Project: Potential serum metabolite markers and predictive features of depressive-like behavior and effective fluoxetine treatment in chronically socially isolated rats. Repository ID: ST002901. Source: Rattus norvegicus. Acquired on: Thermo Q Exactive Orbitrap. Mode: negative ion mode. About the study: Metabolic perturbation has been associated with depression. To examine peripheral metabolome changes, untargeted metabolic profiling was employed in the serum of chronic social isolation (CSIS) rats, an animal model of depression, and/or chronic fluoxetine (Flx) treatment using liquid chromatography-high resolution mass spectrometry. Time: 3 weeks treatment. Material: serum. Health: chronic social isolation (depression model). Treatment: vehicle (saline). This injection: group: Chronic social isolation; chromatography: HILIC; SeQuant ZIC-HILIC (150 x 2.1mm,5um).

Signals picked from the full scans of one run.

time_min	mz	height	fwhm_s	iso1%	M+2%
5.06	372.0546	2.9e4	20	-	-
5.06	93.0100	2.9e4	16	-	-
5.06	386.0663	2.8e4	20	-	-
5.06	339.9591	2.8e4	13	-	-
5.06	305.0600	2.4e4	20	-	-
5.06	531.8544	2.2e4	27	-	-
5.06	350.0728	1.7e4	20	-	-
5.06	439.1608	1.6e4	20	-	-
5.06	281.9844	1.3e4	30	-	-
5.06	417.1764	1.1e4	46	-	-
5.06	373.1142	1.0e4	16	-	-
5.06	275.9758	9.0e3	20	-	-
5.06	141.9249	9.0e3	27	-	-
5.12	185.0229	3.3e5	23	5	33
5.12	149.0465	1.7e5	16	-	-
5.12	254.9710	1.6e5	20	-	-
5.12	239.0774	1.1e5	20	-	-
5.12	131.0361	7.8e4	20	-	-
5.12	373.0386	4.5e4	30	-	-
5.12	89.0358	4.4e4	26	-	-
5.12	252.9787	3.6e4	20	-	-
5.12	162.0240	2.8e4	23	-	-
5.12	135.0310	2.3e4	23	-	-
5.12	176.9945	2.0e4	26	-	-
5.12	201.0389	1.5e4	30	-	-
5.12	187.0083	1.5e4	30	-	-
5.12	232.0074	1.5e4	26	-	-
5.12	171.9873	1.5e4	30	-	-
5.12	200.0029	1.3e4	13	-	-
5.12	237.0622	1.2e4	23	-	-
5.12	174.0027	1.2e4	30	-	-
5.17	308.0734	4.5e5	16	12	-
5.17	86.0002	3.1e5	105	-	-
5.17	335.1095	2.3e5	16	14	-
5.17	146.9671	6.7e4	40	-	-
5.17	365.1200	4.8e4	13	-	-
5.17	272.0503	4.7e4	20	-	-
5.17	458.0873	4.5e4	13	-	-
5.17	305.0335	4.2e4	20	-	-
5.17	127.0526	3.8e4	23	-	-
5.17	175.0327	2.7e4	63	-	-
5.17	169.0627	2.5e4	16	-	-
5.17	204.0517	2.1e4	20	-	-
5.17	188.0702	2.1e4	16	-	-
5.17	156.0314	2.1e4	23	-	-
5.17	123.0464	2.0e4	13	-	-
5.17	155.0473	1.9e4	26	-	-
5.17	297.0616	1.7e4	53	-	-
5.17	361.0887	1.7e4	13	-	-
5.17	353.2001	1.7e4	43	-	-
5.17	124.9727	1.6e4	116	-	-
5.17	118.0172	1.5e4	155	-	-
5.17	146.9842	1.5e4	43	-	-
5.17	112.0417	1.4e4	27	-	-
5.17	89.0426	1.3e4	63	-	-
5.17	212.9500	1.1e4	30	-	-
5.17	110.0009	1.0e4	86	-	-
5.17	85.0047	7.0e3	20	-	-
5.23	112.9870	5.8e5	36	-	-
5.23	245.1143	3.1e5	23	10	-
5.23	167.0570	1.8e5	16	-	-
5.23	163.0622	1.0e5	26	-	-
5.23	133.0519	9.9e4	112	-	-
5.23	421.1101	8.4e4	16	-	-
5.23	132.0315	8.3e4	23	-	-
5.23	89.0022	6.8e4	40	-	-
5.23	265.0827	6.5e4	16	-	-
5.23	125.0732	5.7e4	20	-	-
5.23	433.1576	5.2e4	13	-	-
5.23	351.1043	4.9e4	16	-	-
5.23	223.0496	4.1e4	13	-	-
5.23	180.8795	3.6e4	16	-	-
5.23	339.0544	3.1e4	23	-	-
5.23	309.1739	1.8e4	53	-	-
5.23	232.0832	1.7e4	20	-	-
5.23	143.0837	1.5e4	16	-	-
5.23	234.9810	1.2e4	20	-	-
5.23	173.0465	1.1e4	33	-	-
5.23	99.0462	1.0e4	33	-	-
5.28	157.0282	3.1e5	16	-	-
5.28	115.0050	3.0e5	50	-	-
5.28	185.0133	2.9e5	20	-	-
5.28	219.0684	1.4e5	16	-	-
5.28	250.0682	1.1e5	20	-	-
5.28	159.0253	9.6e4	16	-	-
5.28	145.0630	5.9e4	20	-	-
5.28	211.0829	4.9e4	13	-	-
5.28	438.1267	4.1e4	16	-	-
5.28	175.0179	4.0e4	26	-	-
5.28	218.0722	3.5e4	13	-	-
5.28	305.0685	2.7e4	13	-	-
5.28	165.9069	1.9e4	60	-	-
5.28	539.2859	1.8e4	16	-	-
5.28	89.0081	1.6e4	40	-	-
5.28	119.0264	1.5e4	27	-	-
5.28	230.0672	1.4e4	20	-	-
5.28	175.0370	1.1e4	30	-	-
5.34	122.9771	2.7e5	59	-	-
5.34	411.1075	7.8e4	16	16	32
5.34	119.9483	5.9e4	43	-	-
